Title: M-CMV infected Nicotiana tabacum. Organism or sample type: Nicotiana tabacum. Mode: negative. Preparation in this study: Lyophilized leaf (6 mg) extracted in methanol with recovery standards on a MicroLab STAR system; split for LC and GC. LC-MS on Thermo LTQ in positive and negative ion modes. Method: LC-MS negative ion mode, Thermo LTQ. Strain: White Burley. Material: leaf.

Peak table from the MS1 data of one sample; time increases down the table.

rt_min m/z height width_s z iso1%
3.98 819.3 3.2e4 2 1 48
3.99 369.1 1.1e4 3 1 24
4.03 371.3 3.3e4 2 1 24
4.03 967.9 1.0e4 3 - -
4.06 285.2 1.4e4 2 1 17
4.07 242.2 5.6e4 2 1 15
4.07 271.2 5.6e3 2 1 27
4.14 787.3 1.9e4 2 - -
4.14 828.4 6.7e3 2 1 19
4.14 263.2 5.5e3 2 - -
4.14 158.2 1.5e6 2 1 8
4.14 93.0 2.2e4 270 - -
4.14 827.4 7.9e3 2 - -
4.14 204.1 6.8e3 2 - -
4.15 157.4 3.1e5 2 - -
4.15 805.4 1.9e5 2 1 44
4.15 156.4 6.0e4 3 - -
4.16 327.2 5.0e5 2 1 20
4.16 363.0 7.8e3 2 1 20
4.16 654.4 5.1e3 3 - -
4.17 655.0 1.3e4 2 1 24
4.17 349.2 8.2e3 2 1 23
4.17 155.2 7.4e3 4 - -
4.17 411.0 5.9e3 4 - -
4.20 803.4 9.9e3 6 1 74
4.27 835.4 2.5e4 2 1 51
4.27 821.4 8.6e3 3 1 54
4.28 399.2 6.5e3 2 1 25
4.28 329.3 5.6e3 3 1 25
4.28 618.4 5.1e3 2 1 29
4.31 967.3 1.1e4 2 1 50
4.36 835.4 6.0e3 2 1 42
4.40 329.3 1.6e5 2 1 20
4.41 803.5 3.1e5 2 1 41
4.41 825.4 1.2e4 2 1 45
4.41 401.2 9.1e3 2 - -
4.41 671.6 6.1e3 2 1 42
4.43 92.2 7.6e3 9 - -
4.44 329.3 6.8e4 2 1 19
4.45 353.3 3.5e4 2 1 25
4.49 456.4 5.6e3 2 1 39
4.53 311.2 1.9e4 2 1 21
4.55 771.4 9.9e3 2 1 42
4.55 522.9 5.7e3 2 1 27
4.59 341.3 1.1e4 2 1 20
4.60 309.1 3.0e4 2 1 21
4.63 579.4 5.5e3 2 1 31
4.66 309.2 5.1e4 2 1 17
4.69 555.3 5.8e3 2 1 26
4.70 157.1 1.4e4 3 - -
4.71 453.3 2.1e4 2 1 29
4.75 293.2 2.3e5 2 1 18
4.75 587.0 1.3e4 2 1 40
4.75 377.0 1.2e4 2 1 23
4.75 329.2 6.5e3 2 1 22
4.75 569.1 5.3e3 2 1 27
4.78 83.0 6.4e3 137 - -
4.84 311.2 1.5e4 2 1 19
4.84 447.3 9.4e3 2 1 26
4.86 381.2 9.4e3 2 - -
4.86 501.3 5.4e3 2 1 38
4.88 311.3 1.8e4 2 1 24
4.89 197.1 7.0e3 2 - -
4.89 483.1 6.5e3 2 1 33
4.90 423.3 1.3e4 2 1 27
4.91 381.2 6.4e3 2 1 42
4.92 309.2 3.4e4 2 1 21
4.92 397.3 1.7e4 2 1 26
4.92 440.6 1.2e4 2 - -
4.92 667.5 6.8e3 6 1 46
4.93 503.4 1.7e4 2 1 29
4.93 277.2 7.2e3 2 - -
4.94 441.0 6.5e3 3 - -
4.94 435.4 5.8e3 2 1 26
4.94 715.1 5.3e3 2 1 25
4.95 291.2 1.9e4 2 1 16
4.96 265.3 5.1e3 2 1 20
4.97 437.4 5.3e3 2 1 25
4.97 189.2 5.1e4 3 - -
4.97 569.4 6.0e3 2 1 29
4.98 190.2 3.8e5 2 1 12
4.99 226.2 2.2e4 2 1 21
5.00 171.2 8.0e3 3 - -
5.01 145.0 1.6e4 128 - -
5.02 309.3 1.1e4 2 - -
5.02 250.3 5.5e3 2 - -
5.03 505.4 1.4e4 3 1 33
5.04 380.6 1.5e4 2 - -
5.04 292.2 6.9e3 2 - -
5.04 365.3 5.3e3 2 - -
5.04 337.2 5.5e4 3 1 24
5.04 311.4 1.2e4 4 1 25
5.04 277.2 1.0e4 2 - -
5.04 381.1 5.8e3 2 1 31
5.04 428.8 5.0e3 3 1 21
5.05 299.1 1.1e4 2 - -
5.06 424.4 8.3e3 2 1 27
5.06 485.4 5.1e3 2 1 38
5.07 523.3 6.0e3 2 1 29
5.09 447.3 2.2e4 1 1 22
5.09 437.4 1.8e4 1 1 20
5.10 365.2 1.0e4 2 1 27
5.11 194.1 5.7e3 1 1 20
5.12 291.4 9.0e4 1 1 27
5.12 321.3 5.1e3 2 - -
5.13 293.3 1.3e5 2 1 19
5.13 277.2 1.8e4 2 1 21
5.15 621.1 8.4e3 3 1 30
5.17 607.1 9.9e3 2 1 31
5.17 315.4 5.4e3 2 - -
5.19 593.2 7.9e3 2 1 33
5.20 321.2 4.9e4 2 1 20
5.20 295.4 4.8e4 2 1 19
5.20 293.3 3.6e4 2 1 23
5.20 635.2 3.1e4 1 1 26
5.20 263.3 9.7e3 3 - -
5.20 317.3 6.0e3 2 - -
5.22 456.9 2.8e4 1 - -
5.22 412.9 1.8e4 1 1 31
5.22 775.5 9.2e3 2 1 41
5.22 633.1 8.7e3 3 - -
5.22 395.3 5.4e3 4 - -
5.22 193.2 5.2e3 2 - -
5.23 319.2 1.3e4 2 - -
5.23 222.4 9.9e3 2 - -
5.23 596.5 5.6e3 2 1 55
5.25 621.2 7.8e4 2 1 29
5.25 199.2 5.6e4 2 1 14
5.27 277.3 4.8e4 2 1 17
5.27 385.3 2.5e4 2 1 23
5.28 249.3 1.5e4 2 - -
5.29 265.3 1.9e5 1 1 13
5.29 326.8 3.2e4 5 - -
5.29 358.9 1.7e4 3 - -
5.29 307.3 6.5e3 2 1 30
5.29 579.1 5.5e3 2 1 26
5.29 596.8 5.2e3 2 - -
5.29 297.3 6.5e4 2 1 20
5.29 299.4 2.1e4 2 1 20
5.29 663.1 1.0e4 3 1 30
5.30 675.2 2.0e4 2 1 32
5.31 635.2 1.5e5 2 1 31
5.31 321.3 2.3e4 2 1 27
5.31 238.5 1.2e4 2 - -
5.31 123.1 9.2e3 3 - -
5.31 149.2 7.0e3 3 - -
5.31 355.2 6.4e3 2 1 40
5.31 551.3 5.8e3 2 1 29
5.32 213.3 9.3e5 2 1 14
5.32 946.8 5.2e3 2 1 48
5.34 299.3 2.6e4 2 - -
5.35 309.4 5.3e4 2 - -
5.35 593.3 1.8e4 4 1 31
5.35 642.8 8.6e3 2 1 29
5.36 311.3 1.9e5 2 1 20
5.36 372.9 4.9e4 2 1 21
5.36 677.2 1.8e4 2 1 33
5.36 577.5 1.8e4 2 1 33
5.36 395.2 6.0e3 2 - -
5.36 613.4 5.5e3 2 - -
5.36 337.4 5.5e3 6 - -
5.37 821.7 8.5e3 11 1 35
5.37 676.7 5.6e3 3 - -
5.37 421.4 7.7e3 3 - -
5.37 481.5 5.8e3 3 1 51
5.37 235.3 5.6e3 2 - -
5.38 254.5 3.2e6 2 1 15
5.38 253.7 1.2e6 2 - -
5.38 509.4 1.2e5 1 - -
5.38 913.4 7.7e4 13 1 47
5.38 508.5 5.3e4 1 - -
5.38 819.7 4.8e4 11 - -
5.38 657.5 4.2e4 2 1 49
5.38 353.3 3.3e4 2 1 28
5.38 431.4 2.1e4 3 1 23
5.38 300.3 1.0e4 2 - -
5.38 352.5 7.3e3 3 - -
5.38 511.5 6.1e3 1 - -
5.38 586.6 5.9e3 3 1 33
5.39 252.7 1.1e5 2 - -
5.39 505.3 5.7e4 2 1 36
5.39 831.7 2.9e4 7 - -
5.39 833.7 2.9e4 12 1 47
5.39 507.6 2.4e4 1 - -
5.39 709.6 1.3e4 9 - -
5.39 227.2 1.3e5 2 1 16
5.39 653.6 1.4e4 2 - -
5.39 763.7 9.0e3 14 - -
5.39 683.6 5.9e3 4 - -
5.39 251.5 5.2e3 4 - -
5.40 277.3 2.7e5 2 1 20
5.40 397.3 2.3e4 2 1 27
5.40 912.9 1.2e4 5 - -
5.41 820.7 2.3e4 11 - -
5.41 635.1 9.1e3 4 - -
5.41 325.3 2.5e5 2 1 22
5.41 387.0 3.1e4 2 1 24
5.41 441.5 1.4e4 2 1 22
5.41 386.3 1.3e4 1 - -
5.41 656.9 1.3e4 4 - -
5.41 655.7 7.3e3 4 - -
5.41 409.0 6.4e3 3 - -
5.41 710.6 5.4e3 9 - -
5.41 351.4 5.1e3 3 - -
5.42 221.3 1.1e4 2 1 22
5.42 355.2 5.8e3 2 - -
5.43 293.3 3.9e4 2 1 19
5.43 669.6 8.9e3 3 1 57
5.43 379.4 7.9e3 2 - -
5.43 529.5 6.2e3 1 - -
5.43 286.3 5.8e3 1 - -
5.44 301.4 3.2e4 2 1 18
5.44 573.5 5.1e3 2 - -
5.45 909.4 1.8e4 14 - -
5.45 911.5 8.8e3 12 - -
5.45 773.4 7.9e3 6 - -
5.45 321.3 7.5e3 3 - -
5.45 244.3 7.0e3 3 1 19
5.45 923.6 1.5e5 21 1 76
5.45 271.4 2.5e4 2 1 12
5.45 926.7 2.0e4 21 - -
5.45 433.4 2.0e4 4 1 25
5.45 269.4 1.1e4 4 - -
5.45 270.4 9.9e3 2 - -
5.46 485.3 3.3e4 2 1 27
5.46 507.5 2.7e4 2 1 28
5.46 653.7 8.1e3 3 1 61
5.46 908.9 8.0e3 2 - -
5.46 764.7 5.1e3 13 1 65
5.47 242.3 1.4e4 3 - -
5.47 957.4 7.2e3 8 1 49
5.47 935.4 3.0e5 7 1 48
5.47 481.4 9.7e4 2 1 31
5.47 925.6 6.1e4 20 - -
5.47 241.3 4.4e4 2 - -
5.47 927.6 8.3e3 12 1 30
5.47 752.5 6.4e3 13 1 68
5.48 279.4 1.8e5 2 1 15
5.48 339.4 1.0e5 2 1 20
5.48 776.4 2.0e4 9 - -
5.48 401.1 1.5e4 2 1 33
5.48 910.4 1.5e4 10 - -
5.48 394.4 9.5e3 2 - -
5.49 555.5 1.1e4 3 1 41
5.49 367.5 6.9e3 5 - -
5.49 495.5 6.8e3 2 - -
5.50 253.3 4.4e4 2 - -
5.50 337.4 1.4e4 2 - -
5.50 485.4 9.7e3 2 - -
5.50 291.4 6.5e3 2 - -
5.51 712.6 1.3e5 7 1 42
5.51 675.4 7.8e4 2 1 48
5.51 686.6 1.3e4 7 - -
5.51 571.5 1.2e4 2 1 32
5.51 674.8 1.0e4 3 - -
5.52 371.3 6.7e3 2 - -
5.53 483.4 4.2e4 2 1 21
5.53 205.3 2.9e4 2 1 17
5.53 489.4 2.0e4 2 - -
5.53 751.5 1.5e4 11 - -
5.53 409.4 1.4e4 2 1 25
5.53 267.4 1.1e4 3 1 17
5.53 286.6 1.7e5 2 1 19
5.53 835.9 5.0e4 2 - -
5.53 285.6 4.1e4 2 - -
5.53 685.6 2.9e4 8 - -
5.53 373.4 1.3e4 14 1 20
5.53 284.5 9.4e3 2 - -
5.53 750.7 9.2e3 10 - -
5.53 523.5 5.6e3 3 - -
5.53 382.5 5.3e3 2 1 41
5.54 305.3 2.4e5 2 1 21
5.54 748.6 1.5e4 8 1 73
5.55 396.4 1.6e4 2 - -
5.55 725.5 7.7e3 2 1 40
5.55 709.4 6.8e3 2 - -
5.55 316.9 5.2e3 2 - -
5.55 255.3 1.8e6 2 1 15
5.55 473.5 4.4e5 2 1 30
5.55 675.3 1.6e5 2 1 33
5.55 534.8 4.4e4 2 1 34
5.55 601.2 9.2e3 2 - -
5.55 697.5 9.2e3 2 1 30
5.55 741.6 7.1e3 2 1 73
5.55 353.2 5.7e3 7 1 35
5.55 804.9 5.7e3 2 - -
5.55 805.8 5.1e3 3 - -
5.56 184.1 2.0e4 137 - -
5.56 509.4 1.8e4 2 1 51
5.56 301.2 9.9e3 3 - -
5.56 591.9 5.6e3 2 - -
5.57 839.7 5.1e4 3 1 44
5.57 745.0 1.3e4 6 - -
5.57 495.5 9.7e3 3 1 39
5.57 297.4 5.9e3 10 - -
5.58 915.5 2.1e4 10 - -
5.58 743.7 1.2e4 6 - -
5.58 423.4 7.0e3 2 - -
5.58 352.4 5.2e3 2 - -
5.59 281.4 3.8e5 2 1 20
5.59 745.7 5.5e4 5 1 43
5.59 476.5 6.4e3 2 - -
5.59 627.2 5.2e3 3 1 46
5.59 613.4 5.1e3 2 1 36
5.59 489.4 7.8e3 2 - -
5.61 592.2 1.3e4 2 1 39
5.61 916.5 1.1e4 10 - -
5.62 578.3 7.2e3 1 - -
5.62 302.6 2.7e4 2 - -
5.62 677.4 1.3e4 1 - -
5.62 299.4 8.6e3 3 - -
5.62 301.5 7.2e3 2 - -
5.62 831.0 7.1e3 5 - -
5.63 922.9 3.6e4 4 - -
5.63 347.5 3.4e4 43 1 24
5.63 941.6 1.8e4 10 1 34
5.63 727.5 1.5e4 2 1 28
5.63 666.8 7.0e3 18 - -
5.63 363.4 5.6e3 2 - -
5.63 499.6 5.5e3 2 - -
5.64 645.8 1.6e4 18 - -
5.64 476.6 9.7e3 3 1 37
5.64 411.8 9.1e3 1 - -
5.64 737.7 7.2e3 8 1 54
5.65 331.4 2.1e5 50 1 26
5.65 513.3 9.0e4 7 - -
5.65 269.3 5.7e4 2 1 20
5.65 339.5 9.7e3 3 1 30
5.65 515.4 8.2e3 8 - -
5.65 731.8 5.1e3 10 - -
5.65 349.2 3.0e4 2 1 28
5.65 485.5 6.5e3 2 - -
5.66 295.4 7.5e3 2 - -
5.67 219.3 8.3e4 3 1 15
5.67 936.9 5.3e4 11 - -
5.67 380.1 6.8e3 5 - -
5.67 336.5 7.4e4 3 1 29
5.67 816.5 1.3e4 8 - -
5.67 411.5 9.4e3 4 - -
5.68 772.9 2.8e5 4 - -
5.68 412.1 2.3e4 4 1 31
5.68 379.7 1.2e4 1 - -
5.68 398.1 1.0e4 3 1 32
5.68 677.6 9.0e3 2 1 28
5.68 499.6 8.0e3 2 1 31
5.69 937.6 2.8e5 10 1 70
5.69 777.4 2.2e4 11 1 37
5.69 817.2 1.3e4 3 - -
5.69 791.6 1.0e4 22 1 64
5.70 514.4 2.5e4 7 - -
5.70 594.3 5.8e3 2 - -
5.70 773.4 1.1e6 7 1 46
5.70 401.1 2.7e4 3 - -
5.70 819.4 1.2e4 6 1 77
5.70 887.3 6.3e3 3 - -
5.72 652.8 1.1e4 25 - -
5.72 815.7 7.2e3 8 - -
5.72 650.7 9.8e3 2 1 53
5.72 663.7 5.2e3 2 - -
5.73 318.7 2.9e6 2 1 17
5.73 317.7 6.7e5 3 - -
5.73 637.7 1.7e5 2 1 28
5.73 316.8 1.1e5 2 - -
5.73 636.7 8.4e4 2 - -
5.73 721.7 3.7e4 8 1 53
5.73 635.7 2.7e4 1 - -
5.73 664.6 1.7e4 2 1 31
5.73 955.2 1.3e4 3 1 64
5.73 315.8 1.2e4 3 - -
5.73 703.6 1.2e4 2 1 23
5.73 634.9 1.1e4 4 - -
5.73 764.5 1.1e4 1 1 46
5.73 364.3 1.1e4 2 1 40
5.73 400.5 9.4e3 3 - -
5.73 676.6 7.5e3 2 - -
5.73 649.9 7.1e3 2 - -
5.74 954.9 1.8e4 3 1 44
5.74 667.6 6.8e3 6 1 43
5.74 836.1 6.6e3 7 - -
5.74 763.8 5.8e3 3 - -
5.74 711.2 2.9e4 2 1 50
5.74 669.6 9.6e3 7 1 50
5.74 697.2 7.6e3 2 - -
5.75 599.5 9.5e3 3 1 41
5.76 723.7 9.3e3 18 - -
5.76 452.6 7.8e3 2 1 31
5.76 821.6 5.8e3 8 - -
5.76 283.5 2.1e6 2 1 17
5.76 567.1 1.1e5 2 1 28
5.76 629.3 1.7e4 2 - -
5.76 329.1 1.2e4 3 1 22
5.76 729.5 1.0e4 2 1 48
5.76 594.0 9.0e3 2 - -
5.76 615.3 6.7e3 3 1 34
5.76 687.3 6.1e3 3 - -
5.76 641.5 5.5e3 3 - -
5.76 580.3 5.5e3 2 1 24
5.77 845.7 8.2e3 8 - -
5.77 352.5 7.6e3 3 - -
5.79 517.6 1.7e4 28 - -
